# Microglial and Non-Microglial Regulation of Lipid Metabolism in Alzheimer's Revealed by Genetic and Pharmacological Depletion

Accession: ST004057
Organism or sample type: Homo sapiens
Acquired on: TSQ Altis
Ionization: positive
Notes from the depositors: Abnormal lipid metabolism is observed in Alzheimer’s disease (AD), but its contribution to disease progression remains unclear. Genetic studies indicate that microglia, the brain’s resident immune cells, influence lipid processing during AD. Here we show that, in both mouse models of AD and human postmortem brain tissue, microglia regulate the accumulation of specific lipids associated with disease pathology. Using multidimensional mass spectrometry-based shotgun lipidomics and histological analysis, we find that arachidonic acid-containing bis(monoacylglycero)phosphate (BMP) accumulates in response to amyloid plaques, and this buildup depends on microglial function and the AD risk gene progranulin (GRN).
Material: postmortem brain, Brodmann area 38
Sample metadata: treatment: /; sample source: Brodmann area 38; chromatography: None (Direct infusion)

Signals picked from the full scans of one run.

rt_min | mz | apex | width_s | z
0.97 | 976.1 | 2.4e5 | 276 | -
0.97 | 856.1 | 2.3e5 | 261 | -
0.97 | 961.1 | 2.2e5 | 264 | -
0.97 | 980.3 | 2.0e5 | 245 | -
0.99 | 530.2 | 2.4e5 | 17 | -
0.99 | 546.0 | 2.2e5 | 12 | -
0.99 | 882.3 | 2.2e5 | 255 | -
1.00 | 920.2 | 3.0e5 | 247 | -
1.00 | 867.4 | 2.6e5 | 247 | -
5.02 | 828.3 | 2.5e5 | 247 | -
5.02 | 893.4 | 2.3e5 | 268 | -
5.02 | 907.0 | 2.3e5 | 262 | -
5.02 | 994.0 | 2.2e5 | 252 | -
5.04 | 996.4 | 2.4e5 | 251 | -
5.04 | 969.0 | 2.2e5 | 244 | -
5.05 | 727.9 | 2.9e5 | 250 | -
5.05 | 644.0 | 2.7e5 | 245 | -
5.05 | 917.3 | 2.6e5 | 265 | -
5.05 | 933.2 | 2.5e5 | 249 | -
5.05 | 977.2 | 2.5e5 | 263 | -
5.05 | 875.4 | 2.5e5 | 257 | -
5.05 | 896.1 | 2.4e5 | 256 | -
5.05 | 602.2 | 2.3e5 | 6 | -
5.05 | 941.9 | 2.3e5 | 5 | -
5.05 | 972.8 | 2.1e5 | 257 | -
5.05 | 667.9 | 1.8e5 | 246 | -
5.06 | 921.9 | 2.7e5 | 3 | -
5.06 | 934.9 | 2.5e5 | 255 | -
5.06 | 639.6 | 2.5e5 | 6 | -
5.06 | 917.9 | 2.3e5 | 267 | -
5.06 | 632.1 | 2.3e5 | 250 | -
5.06 | 995.5 | 2.2e5 | 262 | -
5.06 | 979.7 | 2.2e5 | 257 | -
5.06 | 964.9 | 2.2e5 | 258 | -
5.06 | 919.2 | 2.0e5 | 248 | -
5.06 | 981.2 | 1.8e5 | 253 | -
5.08 | 978.1 | 2.9e5 | 8 | -
5.08 | 967.4 | 2.3e5 | 271 | -
5.09 | 934.3 | 2.5e5 | 298 | -
5.09 | 964.5 | 2.4e5 | 262 | -
5.09 | 604.4 | 2.2e5 | 249 | -
5.10 | 959.0 | 2.3e5 | 288 | -
5.10 | 998.4 | 2.2e5 | 7 | -
5.12 | 620.5 | 2.8e5 | 9 | -
5.12 | 644.3 | 2.5e5 | 5 | -
5.12 | 922.2 | 2.5e5 | 6 | -
5.12 | 987.6 | 1.9e5 | 7 | -
5.12 | 886.9 | 1.8e5 | 251 | -
5.13 | 846.2 | 2.4e5 | 9 | -
5.14 | 875.8 | 2.6e5 | 272 | -
5.14 | 953.7 | 2.6e5 | 276 | -
5.14 | 870.3 | 2.5e5 | 13 | -
5.14 | 687.9 | 2.5e5 | 10 | -
5.14 | 963.4 | 2.3e5 | 267 | -
5.16 | 891.6 | 2.9e5 | 306 | -
5.16 | 944.1 | 2.6e5 | 3 | -
5.16 | 975.3 | 2.4e5 | 285 | -
5.16 | 921.0 | 2.2e5 | 6 | -
5.16 | 998.9 | 1.8e5 | 10 | -
5.17 | 701.2 | 2.9e5 | 10 | -
5.17 | 650.0 | 2.9e5 | 8 | -
5.17 | 828.9 | 2.8e5 | 13 | -
5.17 | 937.2 | 2.7e5 | 13 | -
5.17 | 828.3 | 2.7e5 | 6 | -
5.17 | 912.3 | 2.3e5 | 12 | -
5.17 | 950.6 | 2.1e5 | 282 | -
5.18 | 850.0 | 2.7e5 | 8 | -
5.18 | 887.7 | 2.6e5 | 296 | -
5.20 | 895.6 | 2.9e5 | 7 | -
5.20 | 671.3 | 2.9e5 | 265 | -
5.20 | 633.1 | 2.4e5 | 6 | -
5.20 | 927.1 | 2.3e5 | 8 | -
5.20 | 869.2 | 2.2e5 | 5 | -
5.20 | 891.2 | 2.1e5 | 7 | -
5.21 | 854.1 | 2.9e5 | 7 | -
5.21 | 996.5 | 2.7e5 | 56 | 1
5.21 | 980.1 | 2.1e5 | 26 | -
5.22 | 728.8 | 2.8e5 | 12 | -
5.22 | 969.9 | 2.2e5 | 15 | -
5.22 | 628.0 | 2.2e5 | 7 | -
5.24 | 978.6 | 2.9e5 | 22 | -
5.24 | 701.9 | 2.6e5 | 9 | -
5.24 | 920.0 | 2.5e5 | 12 | -
5.24 | 972.5 | 2.4e5 | 20 | -
5.25 | 619.7 | 2.6e5 | 22 | -
5.26 | 630.8 | 2.7e5 | 6 | -
5.26 | 909.1 | 2.6e5 | 15 | -
5.28 | 893.0 | 2.8e5 | 8 | -
5.28 | 878.2 | 2.5e5 | 7 | -
5.28 | 926.1 | 2.3e5 | 14 | -
5.28 | 721.9 | 2.1e5 | 6 | -
5.28 | 999.4 | 2.1e5 | 275 | -
5.28 | 652.8 | 1.8e5 | 4 | -
5.28 | 997.1 | 1.6e5 | 7 | -
5.29 | 910.1 | 2.9e5 | 16 | 1
5.29 | 982.9 | 2.7e5 | 273 | -
5.29 | 983.5 | 2.6e5 | 33 | 1
5.29 | 921.2 | 2.6e5 | 7 | -
5.29 | 981.0 | 2.5e5 | 10 | -
5.29 | 892.2 | 2.5e5 | 33 | -
5.29 | 919.1 | 2.2e5 | 12 | -
5.30 | 985.4 | 2.5e5 | 16 | -
5.30 | 958.7 | 2.4e5 | 12 | -
5.30 | 914.2 | 2.4e5 | 8 | -
5.32 | 916.4 | 2.9e5 | 37 | -
5.32 | 965.8 | 2.7e5 | 14 | -
5.32 | 941.9 | 2.7e5 | 29 | -
5.32 | 979.2 | 2.3e5 | 271 | -
5.33 | 969.0 | 2.8e5 | 20 | -
5.33 | 644.2 | 2.5e5 | 12 | -
5.34 | 663.9 | 2.8e5 | 6 | -
5.34 | 662.7 | 2.7e5 | 274 | -
5.36 | 665.6 | 2.8e5 | 16 | -
5.36 | 959.8 | 2.7e5 | 36 | -
5.36 | 917.6 | 2.3e5 | 23 | -
5.36 | 672.0 | 2.1e5 | 13 | -
5.37 | 716.5 | 2.9e5 | 14 | -
5.37 | 997.6 | 2.5e5 | 21 | -
5.37 | 990.2 | 2.5e5 | 10 | -
5.37 | 954.0 | 2.5e5 | 14 | -
5.37 | 988.5 | 2.5e5 | 31 | 1
5.37 | 968.1 | 2.4e5 | 9 | -
5.37 | 941.0 | 2.3e5 | 14 | -
5.37 | 912.2 | 2.1e5 | 7 | -
5.38 | 887.3 | 2.9e5 | 19 | -
5.38 | 641.3 | 2.9e5 | 27 | -
5.38 | 628.4 | 2.5e5 | 287 | -
5.40 | 963.8 | 2.7e5 | 46 | -
5.40 | 933.2 | 2.4e5 | 18 | -
5.40 | 985.8 | 2.1e5 | 6 | -
5.41 | 906.6 | 2.7e5 | 37 | -
5.41 | 993.9 | 2.1e5 | 7 | -
5.42 | 903.6 | 2.7e5 | 19 | -
5.42 | 976.7 | 2.5e5 | 302 | -
5.44 | 996.8 | 2.5e5 | 25 | -
5.44 | 995.9 | 2.4e5 | 30 | -
5.44 | 989.8 | 2.3e5 | 5 | -
5.44 | 855.9 | 2.3e5 | 10 | -
5.44 | 978.1 | 2.1e5 | 10 | -
5.45 | 658.9 | 2.9e5 | 34 | -
5.45 | 905.0 | 2.7e5 | 11 | -
5.45 | 975.8 | 2.3e5 | 43 | -
5.45 | 982.2 | 2.2e5 | 27 | -
5.46 | 919.6 | 2.7e5 | 33 | -
5.46 | 957.7 | 2.5e5 | 30 | -
5.46 | 973.0 | 2.4e5 | 13 | -
5.46 | 970.4 | 2.3e5 | 281 | -
5.46 | 616.1 | 2.1e5 | 6 | -
5.48 | 602.6 | 2.8e5 | 12 | -
5.48 | 965.2 | 2.4e5 | 25 | -
5.48 | 954.5 | 2.3e5 | 281 | -
5.48 | 949.2 | 2.3e5 | 18 | -
5.48 | 868.0 | 1.8e5 | 15 | -
5.49 | 951.7 | 2.9e5 | 42 | -
5.49 | 744.0 | 2.8e5 | 9 | -
5.49 | 924.5 | 2.7e5 | 286 | -
5.49 | 933.6 | 2.6e5 | 24 | -
5.49 | 986.8 | 2.6e5 | 34 | -
5.49 | 918.1 | 2.6e5 | 16 | -
5.49 | 667.8 | 2.0e5 | 14 | -
5.50 | 921.3 | 2.8e5 | 16 | -
5.50 | 903.1 | 2.6e5 | 6 | -
5.50 | 983.2 | 2.2e5 | 6 | -
5.50 | 998.0 | 2.1e5 | 15 | -
5.52 | 706.0 | 2.8e5 | 10 | -
5.52 | 614.2 | 2.7e5 | 24 | -
5.52 | 907.8 | 2.7e5 | 8 | -
5.52 | 991.3 | 2.7e5 | 28 | -
5.52 | 986.2 | 2.6e5 | 12 | -
5.52 | 935.3 | 2.3e5 | 13 | -
5.53 | 626.1 | 2.3e5 | 4 | -
5.54 | 904.6 | 2.8e5 | 11 | -
5.54 | 988.8 | 2.8e5 | 9 | -
5.54 | 920.1 | 2.7e5 | 14 | -
5.56 | 923.0 | 2.3e5 | 11 | -
5.57 | 891.4 | 2.9e5 | 18 | -
5.57 | 689.8 | 2.9e5 | 37 | -
5.57 | 859.2 | 2.8e5 | 19 | -
5.57 | 942.9 | 2.4e5 | 11 | -
5.57 | 989.5 | 2.2e5 | 9 | -
5.58 | 913.4 | 2.9e5 | 4 | -
5.58 | 884.2 | 2.8e5 | 19 | -
5.58 | 943.9 | 2.8e5 | 31 | -
5.58 | 889.2 | 2.7e5 | 13 | -
5.58 | 663.2 | 2.5e5 | 18 | -
5.58 | 929.1 | 2.5e5 | 14 | -
5.58 | 983.9 | 1.9e5 | 12 | -
5.60 | 950.4 | 2.4e5 | 42 | -
5.60 | 880.2 | 2.3e5 | 6 | -
5.60 | 870.1 | 2.0e5 | 10 | -
5.60 | 975.3 | 1.7e5 | 11 | -
5.61 | 927.2 | 2.7e5 | 22 | -
5.61 | 643.2 | 2.6e5 | 9 | -
5.61 | 998.6 | 2.5e5 | 38 | -
5.61 | 950.8 | 2.5e5 | 28 | -
5.61 | 990.2 | 2.4e5 | 9 | -
5.61 | 960.6 | 2.4e5 | 10 | -
5.61 | 979.6 | 2.1e5 | 35 | -
5.62 | 977.1 | 1.6e5 | 9 | -
5.64 | 973.7 | 2.9e5 | 303 | -
5.64 | 622.1 | 2.9e5 | 10 | -
5.64 | 602.3 | 2.7e5 | 10 | -
5.64 | 648.3 | 2.6e5 | 8 | -
5.64 | 957.3 | 2.5e5 | 12 | 1
5.64 | 909.4 | 2.4e5 | 10 | -
5.65 | 898.2 | 2.8e5 | 16 | -
5.65 | 863.9 | 2.6e5 | 7 | -
5.65 | 956.4 | 2.4e5 | 13 | -
5.65 | 934.2 | 2.4e5 | 10 | -
5.66 | 961.7 | 2.8e5 | 6 | -
5.66 | 672.9 | 2.8e5 | 6 | -
5.66 | 865.1 | 2.5e5 | 4 | -
5.66 | 879.2 | 2.2e5 | 18 | -
5.68 | 902.3 | 2.5e5 | 20 | -
5.68 | 972.7 | 2.3e5 | 34 | -
5.68 | 627.9 | 2.0e5 | 14 | -
5.70 | 727.8 | 2.9e5 | 10 | -
5.70 | 905.8 | 2.6e5 | 22 | -
5.70 | 894.7 | 2.2e5 | 4 | -
5.70 | 981.9 | 1.9e5 | 5 | -
5.72 | 900.0 | 2.7e5 | 6 | -
5.72 | 667.1 | 2.6e5 | 10 | -
5.72 | 672.2 | 2.4e5 | 14 | -
5.72 | 911.3 | 2.3e5 | 14 | -
5.73 | 987.6 | 2.6e5 | 23 | 1
5.73 | 932.7 | 2.6e5 | 306 | -
5.73 | 960.3 | 2.6e5 | 10 | -
5.73 | 917.8 | 2.5e5 | 6 | -
5.73 | 978.9 | 2.5e5 | 42 | 1
5.73 | 869.0 | 2.5e5 | 26 | -
5.73 | 906.3 | 2.1e5 | 10 | -
5.73 | 976.9 | 1.5e5 | 11 | -
5.74 | 908.3 | 2.5e5 | 22 | -
5.74 | 935.7 | 2.2e5 | 28 | -
5.76 | 984.7 | 2.7e5 | 32 | -
5.76 | 992.2 | 2.4e5 | 35 | -
5.76 | 967.1 | 2.3e5 | 15 | -
5.76 | 957.2 | 1.8e5 | 8 | -
5.77 | 912.4 | 2.6e5 | 13 | -
5.77 | 995.3 | 2.4e5 | 35 | -
5.77 | 990.3 | 2.2e5 | 7 | -
5.77 | 921.0 | 2.0e5 | 6 | -
5.78 | 863.1 | 2.2e5 | 12 | -
5.78 | 910.3 | 2.1e5 | 14 | -
5.78 | 913.0 | 2.1e5 | 12 | -
5.80 | 716.2 | 2.9e5 | 9 | -
5.80 | 706.8 | 2.7e5 | 13 | -
5.80 | 878.0 | 2.6e5 | 18 | -
5.80 | 922.3 | 2.2e5 | 6 | -
5.80 | 974.4 | 2.2e5 | 26 | -
5.81 | 641.4 | 2.9e5 | 3 | -
5.81 | 962.0 | 2.9e5 | 32 | -
5.81 | 611.4 | 2.7e5 | 5 | -
5.81 | 974.8 | 2.6e5 | 40 | -
5.81 | 970.5 | 2.3e5 | 35 | -
5.81 | 952.9 | 2.2e5 | 7 | -
5.81 | 882.1 | 2.1e5 | 12 | -
5.81 | 989.9 | 2.0e5 | 26 | -
5.82 | 612.2 | 2.6e5 | 5 | -
5.82 | 951.3 | 2.0e5 | 14 | -
5.84 | 940.1 | 2.7e5 | 22 | -
5.84 | 701.6 | 2.7e5 | 15 | -
5.84 | 628.7 | 2.6e5 | 5 | -
5.84 | 858.1 | 2.6e5 | 8 | -
5.84 | 871.2 | 2.6e5 | 6 | -
5.84 | 641.9 | 2.5e5 | 6 | -
5.84 | 976.4 | 2.3e5 | 29 | 1
5.84 | 933.8 | 2.3e5 | 21 | -
5.84 | 924.3 | 2.0e5 | 10 | -
5.85 | 622.1 | 3.0e5 | 30 | -
5.85 | 893.2 | 2.4e5 | 11 | -
5.85 | 998.9 | 2.1e5 | 8 | -
5.86 | 934.7 | 2.9e5 | 67 | -
5.86 | 995.7 | 2.1e5 | 6 | -
5.88 | 641.0 | 2.9e5 | 33 | -
5.88 | 942.6 | 2.8e5 | 15 | -
5.88 | 957.8 | 2.7e5 | 45 | -
5.88 | 702.1 | 2.3e5 | 22 | -
5.88 | 926.9 | 2.2e5 | 10 | -
5.88 | 982.2 | 2.1e5 | 18 | -
5.89 | 628.0 | 2.8e5 | 21 | -
5.89 | 609.6 | 2.5e5 | 10 | -
5.89 | 873.2 | 2.0e5 | 10 | -
5.91 | 883.2 | 2.2e5 | 20 | -
5.91 | 997.4 | 2.1e5 | 26 | -
5.91 | 638.1 | 2.0e5 | 24 | -
5.92 | 956.7 | 2.6e5 | 11 | -
5.92 | 887.4 | 2.5e5 | 24 | -
5.92 | 855.8 | 2.4e5 | 9 | -
5.92 | 980.0 | 2.2e5 | 18 | -
5.92 | 992.6 | 2.2e5 | 14 | -
5.93 | 953.2 | 2.2e5 | 11 | -
5.93 | 995.2 | 1.9e5 | 8 | -
5.95 | 685.0 | 2.6e5 | 20 | -
5.95 | 963.8 | 2.5e5 | 34 | -
5.95 | 971.7 | 2.3e5 | 12 | -
5.95 | 894.6 | 2.1e5 | 9 | -
5.96 | 823.1 | 2.7e5 | 6 | -
5.96 | 635.1 | 2.6e5 | 17 | -
5.96 | 932.5 | 2.4e5 | 11 | -
5.96 | 936.2 | 2.3e5 | 19 | -
5.96 | 925.0 | 2.1e5 | 31 | -
5.97 | 866.0 | 2.6e5 | 12 | -
5.97 | 924.1 | 2.1e5 | 11 | -
5.97 | 880.8 | 2.0e5 | 7 | -
5.99 | 893.6 | 2.7e5 | 20 | -
5.99 | 906.5 | 2.6e5 | 30 | -
5.99 | 892.3 | 2.5e5 | 10 | -
5.99 | 881.2 | 2.5e5 | 6 | -
5.99 | 872.0 | 2.5e5 | 27 | -
5.99 | 890.1 | 2.3e5 | 10 | -
5.99 | 990.8 | 2.3e5 | 22 | -
6.00 | 671.9 | 2.9e5 | 5 | -
6.00 | 918.6 | 2.8e5 | 58 | -
6.00 | 873.3 | 2.6e5 | 8 | -
6.01 | 927.2 | 2.4e5 | 16 | -
6.01 | 824.1 | 2.2e5 | 8 | -
6.01 | 997.0 | 2.2e5 | 18 | 1
6.03 | 991.3 | 2.8e5 | 5 | -
6.04 | 620.4 | 2.8e5 | 20 | -
6.04 | 637.7 | 2.8e5 | 4 | -
6.04 | 993.1 | 2.4e5 | 18 | -
6.04 | 961.0 | 2.3e5 | 37 | -
6.05 | 951.1 | 2.9e5 | 8 | -
6.07 | 943.5 | 3.0e5 | 10 | -
6.07 | 690.5 | 2.9e5 | 6 | -
6.08 | 648.1 | 2.8e5 | 8 | -
6.08 | 989.7 | 2.4e5 | 15 | -
6.09 | 936.6 | 2.6e5 | 18 | -
6.09 | 939.0 | 2.6e5 | 18 | -
6.09 | 703.1 | 2.4e5 | 9 | -
6.11 | 629.1 | 2.9e5 | 10 | -
6.11 | 974.0 | 2.7e5 | 18 | 1
6.11 | 979.6 | 2.4e5 | 10 | -
6.11 | 932.8 | 2.4e5 | 18 | -
6.11 | 956.0 | 2.2e5 | 18 | -
6.11 | 967.2 | 2.0e5 | 7 | -
6.11 | 988.4 | 1.7e5 | 4 | -
6.12 | 911.9 | 2.1e5 | 8 | -
6.13 | 636.8 | 2.7e5 | 10 | -
6.13 | 920.0 | 2.4e5 | 16 | -
6.13 | 702.0 | 2.4e5 | 17 | -
6.13 | 984.3 | 2.2e5 | 17 | -
6.13 | 888.1 | 2.2e5 | 9 | -
6.15 | 943.9 | 2.6e5 | 16 | -
6.15 | 934.8 | 2.5e5 | 10 | -
6.15 | 890.1 | 2.4e5 | 7 | -
6.15 | 958.2 | 2.3e5 | 22 | -
6.16 | 690.1 | 2.8e5 | 12 | -
6.16 | 904.9 | 2.6e5 | 19 | -
6.16 | 949.4 | 2.5e5 | 8 | -
6.16 | 954.7 | 2.3e5 | 31 | -
6.16 | 987.2 | 2.1e5 | 10 | -
6.17 | 898.6 | 2.9e5 | 26 | -
6.17 | 978.5 | 2.8e5 | 18 | -
6.17 | 699.8 | 2.7e5 | 10 | -
6.17 | 938.5 | 2.7e5 | 14 | -
6.17 | 887.8 | 2.6e5 | 14 | -
6.17 | 948.2 | 2.3e5 | 6 | -
6.17 | 908.2 | 2.3e5 | 23 | -
6.17 | 965.9 | 2.2e5 | 7 | -
6.17 | 875.1 | 1.9e5 | 5 | -
6.17 | 973.3 | 1.6e5 | 5 | -
6.19 | 628.5 | 2.8e5 | 19 | -
6.19 | 993.8 | 2.6e5 | 12 | -
6.19 | 982.1 | 2.5e5 | 16 | -
6.19 | 988.1 | 2.4e5 | 24 | -
6.19 | 971.0 | 2.4e5 | 67 | -
6.19 | 891.8 | 2.3e5 | 22 | -
6.19 | 964.2 | 1.8e5 | 6 | -
6.20 | 922.1 | 2.9e5 | 7 | -
6.20 | 919.6 | 2.8e5 | 29 | 1
6.20 | 908.6 | 2.6e5 | 27 | -
6.20 | 933.3 | 2.5e5 | 11 | -
6.20 | 665.8 | 2.4e5 | 11 | -
6.20 | 976.7 | 2.3e5 | 27 | 1
6.21 | 868.9 | 2.8e5 | 14 | -
6.21 | 886.0 | 2.6e5 | 6 | -
6.21 | 981.5 | 2.4e5 | 33 | -
6.21 | 915.3 | 2.2e5 | 3 | -
6.21 | 924.1 | 2.1e5 | 15 | -
6.23 | 828.2 | 2.9e5 | 10 | -
6.23 | 980.1 | 2.6e5 | 13 | -
6.23 | 975.4 | 2.3e5 | 26 | -
6.23 | 873.0 | 2.1e5 | 6 | -
6.23 | 984.0 | 1.9e5 | 6 | -
6.24 | 889.0 | 2.3e5 | 6 | -
6.24 | 970.1 | 2.2e5 | 22 | -
6.25 | 917.4 | 2.6e5 | 26 | -
6.25 | 885.0 | 2.6e5 | 15 | -
6.25 | 939.4 | 2.5e5 | 12 | -
6.25 | 987.7 | 2.0e5 | 13 | -
6.27 | 942.6 | 2.7e5 | 33 | -
6.27 | 994.5 | 2.1e5 | 9 | -
6.28 | 882.1 | 2.5e5 | 8 | -
6.28 | 895.3 | 2.2e5 | 5 | -
6.28 | 932.8 | 2.2e5 | 14 | -
6.28 | 648.1 | 2.1e5 | 8 | -
6.29 | 749.8 | 2.5e5 | 8 | -
6.29 | 992.7 | 2.3e5 | 14 | -
